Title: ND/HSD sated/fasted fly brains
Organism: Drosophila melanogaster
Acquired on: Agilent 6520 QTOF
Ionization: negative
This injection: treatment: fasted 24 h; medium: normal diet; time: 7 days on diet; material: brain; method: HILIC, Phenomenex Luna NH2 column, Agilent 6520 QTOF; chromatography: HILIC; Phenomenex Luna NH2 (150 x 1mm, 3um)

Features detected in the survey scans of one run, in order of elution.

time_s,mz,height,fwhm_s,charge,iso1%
1262,676.956,9.1e2,10,-,-
1263,658.948,1.7e3,10,-,-
1263,407.004,1.5e3,9,-,-
1263,350.857,9.2e2,22,-,-
1263,640.937,8.9e2,8,-,-
1263,254.957,7.0e2,7,-,-
1264,598.981,1.6e3,11,-,-
1264,562.955,1.2e3,12,1,44
1264,260.918,1.1e3,39,-,-
1265,384.996,1.4e3,11,-,-
1265,364.888,8.3e2,27,-,-
1265,760.764,6.4e2,9,-,-
1266,270.932,7.6e2,16,-,-
1267,150.939,9.8e2,27,-,-
1267,442.866,7.2e2,7,-,-
1267,520.841,6.8e2,10,-,-
1267,176.048,6.7e2,6,-,-
1268,254.960,8.4e2,16,-,-
1269,255.231,9.0e2,6,-,-
1270,288.910,1.3e3,24,-,-
1270,967.998,7.5e2,33,-,-
1270,208.070,7.1e2,29,-,-
1271,94.982,9.3e2,26,-,-
1271,311.903,8.9e2,44,-,-
1271,520.850,8.2e2,28,-,-
1272,612.785,9.8e2,43,-,-
1272,435.088,7.3e2,26,-,-
1273,141.018,6.7e2,6,-,-
1273,285.050,6.3e2,13,-,-
1274,353.857,1.1e3,37,-,-
1274,212.915,8.8e2,24,-,-
1274,313.896,7.4e2,52,-,-
1274,339.896,7.3e2,47,-,-
1275,171.138,7.3e2,49,-,-
1276,141.015,7.5e2,36,-,-
1276,137.026,6.8e2,14,-,-
1276,115.078,6.6e2,18,-,-
1276,639.783,6.6e2,23,-,-
1277,176.048,9.6e2,8,-,-
1277,1030.011,9.0e2,80,-,-
1277,413.877,6.9e2,8,-,-
1277,520.841,6.7e2,10,-,-
1278,330.903,1.7e3,77,-,-
1278,165.136,1.2e3,8,-,-
1278,458.829,9.9e2,27,-,-
1279,490.800,1.2e3,46,1,33
1279,291.085,8.3e2,14,-,-
1279,353.861,8.1e2,14,-,-
1279,350.853,8.1e2,21,-,-
1280,176.932,1.3e3,21,-,-
1280,260.919,1.2e3,24,-,-
1280,416.871,9.3e2,36,-,-
1280,311.903,8.4e2,8,-,-
1280,314.897,8.2e2,9,-,-
1280,983.993,6.4e2,13,-,-
1281,579.814,1.3e3,32,-,-
1281,371.867,8.4e2,27,-,-
1282,143.107,8.6e2,16,-,-
1283,552.818,1.4e3,56,-,-
1283,196.904,9.9e2,9,-,-
1283,186.975,8.4e2,11,-,-
1284,59.015,7.4e2,36,-,-
1285,500.839,1.3e3,71,1,46
1285,212.911,1.1e3,6,-,-
1285,413.846,8.8e2,6,-,-
1285,208.069,8.5e2,30,-,-
1285,168.963,7.1e2,31,-,-
1286,194.903,1.3e3,11,-,-
1288,214.914,1.7e3,60,-,-
1288,235.919,6.7e2,34,-,-
1289,212.913,1.0e3,16,-,-
1289,458.833,9.7e2,14,-,-
1289,374.856,9.6e2,36,-,-
1289,275.021,7.0e2,6,-,-
1290,442.869,7.8e2,44,-,-
1290,595.783,6.6e2,32,-,-
1291,176.043,9.2e2,10,-,-
1291,638.786,7.9e2,6,-,-
1291,662.159,7.6e2,11,-,-
1292,311.906,1.1e3,6,-,-
1292,413.825,1.0e3,9,-,-
1293,138.938,1.6e3,50,-,-
1293,196.909,1.2e3,17,-,-
1293,165.135,1.2e3,62,-,-
1293,123.035,6.6e2,10,-,-
1293,553.815,6.4e2,17,-,-
1294,450.947,1.0e3,18,-,-
1294,329.029,9.7e2,26,-,-
1294,612.921,7.4e2,22,-,-
1295,742.066,1.1e3,7,-,-
1295,399.864,7.2e2,39,-,-
1296,255.233,1.1e3,52,-,-
1296,254.955,8.8e2,15,-,-
1297,152.934,9.3e2,5,-,-
1298,198.954,1.5e3,21,-,-
1298,134.972,1.1e3,54,-,-
1298,586.924,1.0e3,14,-,-
1298,161.019,9.6e2,13,-,-
1298,248.970,8.2e2,4,-,-
1298,219.018,7.3e2,8,-,-
